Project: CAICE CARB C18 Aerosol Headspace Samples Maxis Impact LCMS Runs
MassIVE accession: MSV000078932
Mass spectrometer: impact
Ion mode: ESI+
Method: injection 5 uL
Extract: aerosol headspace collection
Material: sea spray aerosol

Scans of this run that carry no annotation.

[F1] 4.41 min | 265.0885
252.1228 50
251.1196 100
249.1421 14
221.1039 7
208.0985 8
206.0879 7
202.0316 6
167.0634 6
133.0699 7
120.0583 5

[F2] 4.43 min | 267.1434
252.1271 42
251.1203 100
250.1506 9
249.1486 18
237.0924 10
227.9408 14
221.1154 13
184.1016 12
145.0777 11
133.0783 15

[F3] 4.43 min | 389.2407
387.1731 100
371.1996 27
276.1410 32
229.1315 43
227.1651 30
221.0827 40
147.0955 26
133.0783 33
132.0698 31
98.9694 31

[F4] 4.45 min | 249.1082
247.0987 53
234.1007 42
233.0923 34
232.0875 100
222.1039 40
209.0952 29
208.0872 27
182.0816 28
181.0760 73
159.0819 27

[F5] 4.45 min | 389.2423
387.1774 100
291.0459 31
271.1420 41
223.0068 28
211.1197 28
197.1174 28
145.0814 36
133.0752 27
132.0709 30
121.1064 24

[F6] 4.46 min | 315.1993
297.2009 38
282.1745 21
279.1881 47
271.1478 17
264.1665 23
185.1081 22
162.0797 23
159.0920 100
121.1017 67
119.0602 16

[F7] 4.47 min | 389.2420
387.1772 100
369.1219 66
345.1350 63
338.0201 63
305.2037 73
290.9612 68
289.1457 66
271.1442 73
131.0771 63
119.0646 63

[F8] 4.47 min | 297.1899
297.1924 20
259.0983 25
223.1057 19
207.0748 31
159.0862 18
149.0256 100
146.0878 18
143.0096 18
140.0525 17
84.1133 17

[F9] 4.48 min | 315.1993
297.2018 45
279.1884 70
199.1322 41
185.1106 47
162.0804 43
161.0692 41
159.0934 100
132.0692 49
123.0806 47
121.1016 81

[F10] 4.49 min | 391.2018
389.2490 100
389.1283 47
389.1028 48
373.1919 68
276.1312 56
272.1058 52
262.1210 58
161.1083 56
133.0755 52
111.0812 46

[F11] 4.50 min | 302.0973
285.0801 45
260.1003 8
259.0997 48
258.0887 21
257.0844 100
215.1566 23
173.1080 14
159.0933 14
145.0770 10
129.0454 32

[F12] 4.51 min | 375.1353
373.2469 31
334.1279 29
330.1468 41
329.1411 93
316.1337 43
315.1279 100
287.0807 27
246.1191 27
233.1355 38
119.0624 39

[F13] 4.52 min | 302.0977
285.0786 47
259.0996 29
258.0879 23
257.0842 100
215.1562 18
173.1088 11
159.0928 17
147.0558 9
145.0771 9
129.0460 40

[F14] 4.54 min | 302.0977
285.0774 31
259.1001 45
258.0888 29
257.0853 100
215.1568 24
160.0975 15
159.0938 14
145.0767 13
129.0451 45
119.0602 14

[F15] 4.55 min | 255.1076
237.0859 28
191.9786 34
173.9655 59
158.0874 100
150.9670 29
149.1450 23
142.9545 27
133.9603 33
132.9592 79
114.9468 31

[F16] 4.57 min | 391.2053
331.1169 26
275.1313 30
272.1548 33
271.1512 100
261.1216 34
235.1003 23
219.1192 23
147.0910 24
131.0609 26
119.0591 29

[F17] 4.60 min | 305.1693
259.0987 29
187.1230 13
172.0965 5
171.0893 8
143.0580 5
132.0650 15
131.0607 100
119.0595 7
113.0600 5
104.0500 10

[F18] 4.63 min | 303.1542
301.1975 11
267.1425 11
259.1002 39
172.0980 19
171.0932 100
156.0697 17
145.0772 15
143.0603 53
131.0607 35
129.0461 13

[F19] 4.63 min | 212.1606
194.0751 38
184.0855 43
170.0709 35
159.0942 37
150.9680 44
142.9539 100
132.9581 85
131.9504 56
130.9662 36
114.9487 39

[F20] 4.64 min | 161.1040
161.1071 23
146.1078 5
146.0839 11
145.0776 17
133.0714 9
132.0688 100
131.0629 29
119.0595 8

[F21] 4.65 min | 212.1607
182.0887 45
172.1012 49
171.0892 43
167.0596 41
150.9681 41
142.9524 100
137.0973 41
132.9605 83
131.9518 59
114.9472 64

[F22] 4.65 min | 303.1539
287.0907 24
259.1007 53
171.0944 58
162.0756 16
161.0725 62
160.1001 20
146.0824 18
145.0771 100
143.0612 33
119.0635 14

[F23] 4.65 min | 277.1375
248.1102 21
247.0968 58
235.1036 22
234.0918 100
194.0769 12
171.0933 15
145.0755 16
142.9479 16
131.0658 12
114.9472 19

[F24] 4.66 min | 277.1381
275.1746 13
247.1010 23
235.0962 18
234.0921 100
233.0818 12
221.0794 18
194.0705 14
167.0600 17
142.9537 11
133.0736 14

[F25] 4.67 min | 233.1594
223.1022 19
213.1043 19
173.1081 41
171.0937 19
159.0921 38
158.0819 28
157.0746 40
146.0863 27
132.9576 22
131.0605 100

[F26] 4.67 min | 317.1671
315.1793 69
315.1118 75
274.1053 92
261.1248 82
249.1116 67
173.1092 69
171.0830 68
159.0936 84
133.0710 100
119.0597 83

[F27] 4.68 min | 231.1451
213.1398 14
183.0947 17
174.1127 14
173.1086 100
172.1004 23
171.0941 36
158.0844 42
146.0850 41
145.0754 26
132.0696 13

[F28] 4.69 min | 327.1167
327.1215 17
209.0721 53
197.0724 32
182.0761 17
181.0750 100
160.0959 12
154.0629 11
132.0667 15
131.0757 14
131.0585 24

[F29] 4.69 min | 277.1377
247.0960 55
235.0954 51
234.0927 100
230.1791 35
221.0816 56
215.1185 44
187.1236 34
172.0936 34
133.0722 50
132.0683 37

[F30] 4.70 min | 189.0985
171.0944 7
159.0929 12
155.1073 6
145.0770 5
132.0684 18
131.0622 8
120.0638 9
119.0611 100
114.9468 6
92.0584 5

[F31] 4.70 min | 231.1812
174.1115 5
173.1080 27
171.0922 11
159.0930 7
146.0830 16
145.0768 36
133.0715 6
132.0687 100
131.0602 13
119.0601 8

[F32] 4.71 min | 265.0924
250.1020 10
249.1035 85
248.0972 17
247.0892 100
234.0827 27
220.0998 22
219.0916 52
218.0862 17
206.0817 10
145.0779 10

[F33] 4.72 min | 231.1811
213.1396 6
173.1083 10
171.0933 8
158.0828 8
146.0840 16
145.0768 41
133.0721 11
132.0688 100
131.0606 13
119.0603 9

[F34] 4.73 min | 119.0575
119.0597 100
92.0502 12
84.0767 5

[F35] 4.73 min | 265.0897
263.0941 18
250.1014 19
249.1028 100
247.0947 61
234.0829 25
221.1013 18
219.0930 18
208.0813 21
206.0890 15
145.0762 15

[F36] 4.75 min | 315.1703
313.1775 12
302.1609 13
271.1330 12
251.1658 12
199.1255 16
185.1078 100
157.0795 11
143.0645 28
133.0755 18
86.0225 12

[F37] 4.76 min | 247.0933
245.2011 83
220.0851 68
203.1075 53
199.1182 73
175.1245 100
158.0834 63
145.0810 80
144.0702 69
133.0789 57
119.0640 64

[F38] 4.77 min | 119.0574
119.0604 100
92.0490 20
85.9229 11
69.8886 10

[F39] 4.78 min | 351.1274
337.1150 37
336.1109 100
335.1106 18
334.1106 13
324.1259 19
311.1091 27
310.1113 88
309.1044 17
308.0856 11
283.0999 22

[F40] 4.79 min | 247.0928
227.1527 72
207.0338 56
205.0769 65
188.0917 58
187.0951 100
176.1302 66
175.1264 79
169.0750 82
132.0707 74
131.0624 86

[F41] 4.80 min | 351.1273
349.2003 23
337.1130 25
336.1120 100
335.1070 43
311.1126 28
310.1116 73
307.1517 26
283.0995 39
282.1005 23
269.0785 34

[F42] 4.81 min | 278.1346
263.1168 55
262.1087 100
261.1137 44
251.1505 26
249.1141 38
248.0989 62
235.1016 67
234.0945 31
183.1097 26
119.0666 27

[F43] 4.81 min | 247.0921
209.1055 26
187.0869 100
185.9243 16
185.1052 26
184.1010 35
183.0973 36
171.0883 20
159.0946 18
145.0783 16
133.0778 23

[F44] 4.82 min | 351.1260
337.1126 38
336.1156 80
335.1158 60
329.1291 37
311.1088 45
310.1143 96
283.0926 100
251.1670 43
147.1027 38
132.0692 46

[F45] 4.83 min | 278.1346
262.1112 100
261.1115 73
251.0977 43
250.1259 57
242.1047 68
235.0939 59
223.1017 50
161.0827 43
136.9212 47
98.9767 64

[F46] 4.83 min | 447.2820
431.1066 40
427.2105 48
403.2622 46
363.1406 100
346.1086 64
339.0221 43
337.0588 40
237.0937 44
200.0267 40
135.0868 52

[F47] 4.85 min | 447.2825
390.1625 82
361.1263 66
303.0753 87
301.9961 65
289.1141 100
217.0523 65
204.0861 65
181.0867 73
156.0544 86
128.0576 80

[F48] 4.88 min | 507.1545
490.1621 11
489.1609 14
480.1720 28
479.1714 100
478.1685 16
463.1444 14
462.1482 12
438.1247 13
173.9468 11
161.1385 12

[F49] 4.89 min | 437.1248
422.2383 13
376.1393 41
375.1373 100
286.0914 22
285.0786 75
259.0934 15
258.0880 13
257.0852 98
247.0981 33
119.0592 16

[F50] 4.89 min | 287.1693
251.1359 17
245.0783 21
222.0879 18
189.0805 16
161.0701 17
158.0836 20
133.0770 47
124.0833 30
123.0809 100
98.9804 15

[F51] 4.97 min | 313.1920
297.1946 65
271.1505 89
269.1810 60
266.1846 76
215.9930 60
210.1137 61
195.0940 77
166.9503 83
145.0764 100
109.0670 68

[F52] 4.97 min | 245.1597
227.1578 55
212.1313 34
211.1270 37
199.1267 42
197.1096 100
185.1086 71
184.1000 36
183.0940 38
172.0968 65
171.0929 53

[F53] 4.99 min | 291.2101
261.1039 14
249.1092 14
248.1028 18
247.1007 100
246.1047 28
243.1178 13
233.0917 14
159.0932 14
147.0908 25
119.0647 22

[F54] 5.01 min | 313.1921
271.1544 100
271.1028 67
269.0778 75
220.9454 56
197.0737 52
184.1015 60
147.0879 68
132.0647 69
130.0432 55
98.9764 67

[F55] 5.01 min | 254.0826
252.1579 27
246.0788 100
245.0816 47
218.0724 52
211.0722 24
208.0990 24
191.9718 30
183.0812 23
168.0495 26
132.9603 51

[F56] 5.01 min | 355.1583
353.1514 100
352.1414 54
339.1392 56
338.1259 62
337.1165 53
326.1358 61
298.1099 43
287.1273 43
256.9637 49
236.1084 37

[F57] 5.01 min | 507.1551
505.3000 47
491.1484 71
490.1458 100
489.1615 30
463.1454 24
462.1424 41
299.1118 27
298.1056 39
297.0986 28
266.1815 31

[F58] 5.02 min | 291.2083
273.1083 14
273.0732 11
255.1622 11
248.1056 22
247.0985 100
246.1053 22
167.9235 17
159.0964 17
147.0933 15
132.0623 11

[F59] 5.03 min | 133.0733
133.0770 100
131.0583 5
130.8654 2
118.0534 17
106.0649 4
93.0535 6
92.0494 16
64.9788 2
63.9759 2
58.0801 2

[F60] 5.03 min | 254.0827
246.0769 100
245.0807 39
232.0779 39
231.0761 16
211.0724 16
209.1136 15
191.9743 23
183.0826 26
142.9532 16
132.9591 61

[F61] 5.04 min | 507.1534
492.1573 28
491.1443 77
490.1453 100
489.1534 20
479.1737 19
462.1578 28
437.1398 18
298.1123 35
297.1082 24
266.1702 88

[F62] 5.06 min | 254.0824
246.0776 67
245.0756 100
237.0632 24
232.0767 23
224.1300 25
218.0755 20
205.0642 20
183.0784 24
132.9590 26
131.9487 29

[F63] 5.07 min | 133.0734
133.0766 100
131.0606 11
118.0565 8
107.0647 2
106.0660 2
104.0462 4
93.0575 3
92.0495 20
91.0381 2
53.0412 2

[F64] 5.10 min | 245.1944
243.1487 44
227.1123 37
185.1063 80
173.1166 30
167.0763 25
149.9769 25
146.0854 48
145.0767 78
132.0694 100
131.0640 36

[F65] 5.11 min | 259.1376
214.1400 10
213.1398 27
183.0885 11
174.1121 11
173.1084 100
172.1020 11
171.0952 13
158.0846 17
145.0779 10
98.9762 13

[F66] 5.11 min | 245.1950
229.1366 39
185.1093 100
171.0941 41
170.0860 54
169.0785 48
168.0855 36
157.0791 36
145.0780 49
132.0694 48
119.0592 55

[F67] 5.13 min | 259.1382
239.1529 13
213.1387 23
192.9748 15
173.1087 100
172.0997 14
171.0926 24
145.0795 26
131.0583 13
98.9740 46
97.0215 11

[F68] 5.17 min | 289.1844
262.1189 15
248.1001 17
247.0992 82
169.0741 17
168.9165 14
133.0739 63
124.0817 18
123.0800 100
119.0597 13
118.0750 15

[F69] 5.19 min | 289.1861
274.1201 34
259.1141 19
248.1045 24
247.1016 100
196.0978 24
187.1209 23
183.1007 20
178.9214 24
133.0747 28
123.0817 82

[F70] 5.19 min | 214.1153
196.0902 20
173.9613 13
150.9693 22
149.9610 35
142.9536 50
140.9599 15
132.9591 100
131.9510 23
114.9468 24
112.9522 15

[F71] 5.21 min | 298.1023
281.0845 39
272.0981 32
271.1001 100
254.0686 18
235.0627 17
221.1095 17
147.0911 39
142.0551 22
119.0661 17
55.9627 18

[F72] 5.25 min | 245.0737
227.1223 58
189.1049 52
185.1146 100
180.0471 52
169.0856 61
160.9974 50
156.0747 52
143.0642 70
133.0737 64
129.0441 97

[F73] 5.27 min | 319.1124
301.1106 27
299.1415 5
274.1198 33
273.1155 100
272.1062 10
271.1776 5
258.0912 4
187.0868 8
175.1236 5
132.0693 6

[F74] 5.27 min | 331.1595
313.1575 100
277.1331 26
267.1499 48
225.1384 68
224.1343 86
223.1252 27
210.1147 24
209.1093 24
187.0872 62
185.1078 100

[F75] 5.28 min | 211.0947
197.1050 60
196.0995 100
195.0925 31
194.0752 46
184.0919 82
175.0131 27
168.0737 33
156.0787 28
144.0641 27
130.9644 44

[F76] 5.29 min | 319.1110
317.0727 17
301.1078 50
274.1188 21
273.1155 100
272.1105 23
247.1043 17
241.0664 20
173.1122 24
141.0733 17
98.9784 23

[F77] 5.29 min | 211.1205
198.1099 42
197.1053 31
196.0999 100
195.0935 52
194.0771 41
183.0941 92
181.0841 47
167.0614 19
131.0618 24
123.0862 25

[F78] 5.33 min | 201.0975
171.0918 22
159.1013 26
158.9773 17
158.0845 25
156.0325 17
151.0405 19
145.0755 44
121.9558 17
98.9894 29
98.9739 100

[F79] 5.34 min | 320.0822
274.1628 20
274.1191 26
274.0959 34
273.1122 100
267.1466 25
249.0821 23
237.1000 27
224.0836 20
175.1255 48
158.9297 23

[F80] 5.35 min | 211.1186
198.1120 35
197.1092 33
196.1039 51
195.0925 100
184.0964 51
183.0880 73
171.0997 33
168.0651 44
167.0719 33
130.9600 52

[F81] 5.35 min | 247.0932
236.0846 80
208.0882 91
185.1185 86
177.9109 88
171.0925 96
167.9188 98
149.9111 99
144.1318 82
129.0458 94
119.0599 100

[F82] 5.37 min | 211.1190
196.0985 58
194.0729 100
184.0949 61
183.0939 75
182.0831 69
168.0657 64
167.0626 59
154.0639 60
140.9613 61
130.9607 99

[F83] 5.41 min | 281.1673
229.0501 10
219.9089 10
219.1059 13
201.0766 12
197.1097 16
182.0805 14
171.0665 100
147.0931 11
132.0721 14
116.9689 11

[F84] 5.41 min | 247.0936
219.0957 58
189.0911 57
168.9267 58
161.0519 74
147.0903 59
130.0408 59
129.0507 100
123.0831 80
120.0494 65
111.0475 64

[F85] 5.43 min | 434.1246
418.1174 56
417.1117 88
391.1294 37
390.1249 35
389.1162 100
374.1198 22
373.1233 95
300.0782 17
285.0813 16
245.0836 25

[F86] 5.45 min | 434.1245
417.1108 100
391.1328 23
389.1170 24
374.1226 20
373.1243 68
353.1454 19
286.0815 19
285.0740 22
213.1324 22
211.1051 18

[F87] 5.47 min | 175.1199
146.0822 6
145.0769 16
133.0727 11
132.0689 100
131.0606 31
119.0608 6

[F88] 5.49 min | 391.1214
374.1272 7
373.1169 9
365.1407 8
364.1403 29
363.1360 100
349.1218 9
259.0940 8
258.0906 42
257.0837 45
247.0990 9

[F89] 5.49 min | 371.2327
344.7727 74
329.1987 72
258.9667 65
227.0791 100
213.0086 64
185.1118 64
149.0251 82
135.0822 62
113.1170 62
53.9664 64

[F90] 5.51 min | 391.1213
374.1305 8
373.1188 7
365.1349 4
364.1410 25
363.1360 100
349.1228 4
259.0972 8
258.0903 48
257.0844 48
247.0981 8

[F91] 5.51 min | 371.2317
349.1173 63
330.0713 52
329.1916 100
312.9861 45
312.1072 46
294.1068 47
217.1926 46
213.0133 45
187.0855 52
147.0902 46

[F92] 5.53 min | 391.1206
374.1336 16
364.1356 25
363.1379 100
350.1182 13
349.1190 34
311.1199 11
258.0911 46
257.0857 43
147.0905 18
119.0619 21

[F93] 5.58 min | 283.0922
273.0902 41
267.1509 100
227.1214 45
221.0368 41
212.0922 64
209.1150 45
185.1097 67
184.1026 58
183.0875 50
181.0636 55

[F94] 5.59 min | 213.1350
211.1239 100
198.1150 30
197.1078 82
196.1001 91
195.0926 39
183.0916 87
150.9645 50
142.9522 62
132.9561 63
114.9463 40

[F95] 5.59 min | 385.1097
327.6768 94
312.1248 88
265.0281 85
259.0979 95
254.0716 86
247.0462 100
238.9191 92
189.1458 85
133.0743 94
70.0450 91

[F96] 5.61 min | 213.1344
211.1230 100
211.0950 33
197.1055 32
196.1005 58
195.0946 43
184.0916 29
183.0922 76
150.9693 37
142.9541 32
132.9584 95

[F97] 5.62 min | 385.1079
347.1362 62
329.1148 58
325.0976 56
315.9130 59
273.1812 57
257.9662 65
218.1403 64
187.0921 100
140.8938 57
119.0645 65

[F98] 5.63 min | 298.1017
285.1090 46
271.1014 100
234.9553 46
183.0855 45
182.0994 56
159.1002 45
142.1618 46
115.9625 71
113.0578 45
98.9772 87

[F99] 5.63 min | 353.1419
341.1498 47
337.1301 60
336.1253 100
312.1231 94
285.1198 42
271.0969 43
237.1095 40
223.1107 46
208.0920 54
170.0702 68

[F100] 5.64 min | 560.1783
543.1857 100
542.1822 31
538.6563 28
532.1989 48
503.1550 30
437.2048 26
298.1035 55
272.0562 26
264.1347 30
264.1068 39
